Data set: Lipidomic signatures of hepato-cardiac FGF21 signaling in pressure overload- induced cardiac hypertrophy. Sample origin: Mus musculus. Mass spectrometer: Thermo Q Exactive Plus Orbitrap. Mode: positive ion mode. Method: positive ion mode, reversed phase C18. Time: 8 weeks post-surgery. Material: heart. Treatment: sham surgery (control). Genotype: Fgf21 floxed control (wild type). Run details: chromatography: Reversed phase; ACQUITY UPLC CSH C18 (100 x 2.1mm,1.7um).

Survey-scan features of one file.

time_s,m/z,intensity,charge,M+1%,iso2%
924,236.2121,7.3e5,-,-,-
926,243.1857,9.0e5,-,-,-
926,317.2450,8.5e5,-,-,-
933,238.1439,6.8e5,-,-,-
935,200.1839,8.4e5,-,-,-
937,880.6216,1.2e6,-,-,-
937,159.0918,7.7e5,-,-,-
938,209.1844,1.1e6,-,-,-
938,238.1074,1.1e6,-,-,-
938,223.1553,9.0e5,-,-,-
938,331.2493,8.9e5,-,-,-
938,293.2451,8.7e5,-,-,-
938,163.0868,8.7e5,-,-,-
938,284.2122,7.3e5,-,-,-
940,285.3345,1.1e6,-,-,-
940,261.2154,1.0e6,-,-,-
940,396.3322,9.7e5,-,-,-
940,157.1700,8.2e5,-,-,-
947,285.1809,7.6e5,-,-,-
953,221.2014,6.9e5,-,-,-
954,238.2025,1.2e6,-,-,-
954,228.1497,1.2e6,-,-,-
954,253.2386,1.1e6,-,-,-
954,340.3938,1.1e6,-,-,-
954,293.1972,9.9e5,-,-,-
954,279.1815,8.8e5,-,-,-
954,173.1076,8.2e5,-,-,-
954,157.0973,7.9e5,-,-,-
954,308.1969,7.6e5,-,-,-
954,297.2287,7.5e5,-,-,-
956,224.1837,1.2e6,-,-,-
956,209.1762,8.7e5,-,-,-
956,269.1761,7.7e5,-,-,-
956,284.1968,7.4e5,-,-,-
958,749.5462,1.0e6,-,-,-
961,236.1949,6.8e5,-,-,-
965,155.1545,8.0e5,-,-,-
968,255.1815,7.0e5,-,-,-
970,284.2525,7.7e5,-,-,-
970,272.1758,7.7e5,-,-,-
970,259.1653,6.8e5,-,-,-
970,793.5726,6.7e5,-,-,-
972,152.1436,7.5e5,-,-,-
972,291.2373,6.7e5,-,-,-
972,171.1130,6.2e5,-,-,-
974,214.1188,7.1e5,-,-,-
976,269.1762,6.5e5,-,-,-
976,269.1496,6.0e5,-,-,-
979,193.1612,7.1e5,-,-,-
985,197.2015,6.3e5,-,-,-
986,228.1344,9.4e5,-,-,-
986,310.2125,7.7e5,-,-,-
986,270.1813,6.9e5,-,-,-
986,257.1496,6.6e5,-,-,-
988,279.1816,7.2e5,-,-,-
988,256.1909,5.7e5,-,-,-
990,297.2288,7.2e5,-,-,-
993,160.0970,7.4e5,-,-,-
995,224.1869,6.6e5,-,-,-
997,159.1211,6.0e5,-,-,-
999,268.2383,7.6e5,-,-,-
999,308.1969,7.2e5,-,-,-
999,284.1969,6.7e5,-,-,-
1000,242.1499,7.8e5,-,-,-
1000,183.1573,6.9e5,-,-,-
1000,238.1994,6.8e5,-,-,-
1000,221.2014,6.4e5,-,-,-
1002,236.1949,8.0e5,-,-,-
1002,321.2537,7.8e5,-,-,-
1002,152.1265,7.6e5,-,-,-
1006,193.1612,7.0e5,-,-,-
1008,284.2525,6.8e5,-,-,-
1009,171.1130,7.1e5,-,-,-
1009,272.1758,6.9e5,-,-,-
1013,188.1647,7.1e5,-,-,-
1013,214.1188,6.6e5,-,-,-
1013,185.2014,6.4e5,-,-,-
1017,185.1731,9.6e5,-,-,-
1018,157.0973,7.1e5,-,-,-
1020,256.1909,6.4e5,-,-,-
1022,223.1553,8.8e5,-,-,-
1024,168.1215,7.9e5,-,-,-
1024,280.2382,7.0e5,-,-,-
1024,211.1555,6.9e5,-,-,-
1027,313.2121,7.1e5,-,-,-
1029,159.1130,7.5e5,-,-,-
1029,265.1659,7.0e5,-,-,-
1031,305.2449,7.3e5,-,-,-
1033,285.3344,7.6e5,-,-,-
1033,155.1545,7.0e5,-,-,-
1033,793.5726,6.5e5,-,-,-
1034,242.1499,7.0e5,-,-,-
1034,236.1949,6.6e5,-,-,-
1036,236.1397,8.1e5,-,-,-
1036,263.1391,7.0e5,-,-,-
1036,211.1917,6.4e5,-,-,-
1038,160.0970,8.8e5,-,-,-
1038,304.2019,8.3e5,-,-,-
1038,573.4410,7.5e5,-,-,-
1038,482.4055,6.5e5,-,-,-
